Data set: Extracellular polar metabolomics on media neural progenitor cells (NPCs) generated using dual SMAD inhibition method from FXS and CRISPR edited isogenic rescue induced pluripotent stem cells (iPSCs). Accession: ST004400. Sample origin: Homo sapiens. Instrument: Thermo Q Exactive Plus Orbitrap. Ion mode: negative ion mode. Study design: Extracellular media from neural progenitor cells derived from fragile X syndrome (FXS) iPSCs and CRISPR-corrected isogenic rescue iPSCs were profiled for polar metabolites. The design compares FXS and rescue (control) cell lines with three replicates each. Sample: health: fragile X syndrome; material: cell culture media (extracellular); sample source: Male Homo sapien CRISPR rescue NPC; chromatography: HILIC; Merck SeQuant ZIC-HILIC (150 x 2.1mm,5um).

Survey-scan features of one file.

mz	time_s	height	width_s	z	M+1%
192.077	707	6.2e4	6	-	-
107.024	708	4.9e5	16	-	-
108.019	708	4.7e5	16	-	-
164.046	708	2.2e5	26	-	-
150.030	708	2.0e5	25	-	-
108.055	708	1.7e5	26	-	-
174.066	708	1.6e5	30	-	-
132.019	708	1.3e5	14	-	-
156.056	708	1.1e5	55	-	-
98.035	708	9.4e4	14	-	-
218.068	708	6.3e4	13	-	-
240.871	710	7.5e5	14	-	-
237.871	710	4.8e5	16	-	-
236.870	710	2.8e5	16	-	-
239.871	710	2.7e5	14	-	-
152.045	710	2.1e5	25	-	-
94.003	710	2.1e5	14	-	-
123.019	710	1.8e5	26	-	-
166.061	710	1.8e5	26	-	-
104.024	710	1.1e5	13	-	-
100.003	710	9.1e4	27	-	-
162.893	710	8.2e4	17	-	-
79.029	710	8.0e4	14	-	-
137.071	710	7.1e4	7	-	-
218.104	710	6.9e4	6	-	-
201.088	710	6.1e4	14	-	-
238.870	710	5.3e5	15	-	-
318.848	710	2.1e5	17	-	-
315.849	710	1.4e5	16	-	-
234.872	711	4.6e5	16	-	-
312.850	711	1.4e5	17	-	-
317.849	711	1.1e5	14	-	-
134.959	711	1.1e5	80	-	-
320.851	711	8.6e4	15	-	-
172.965	711	7.4e4	7	-	-
316.848	712	1.7e5	14	-	-
242.873	713	2.6e5	17	-	-
213.089	713	1.8e5	25	-	-
225.089	713	1.6e5	12	-	-
228.089	713	1.5e5	16	-	-
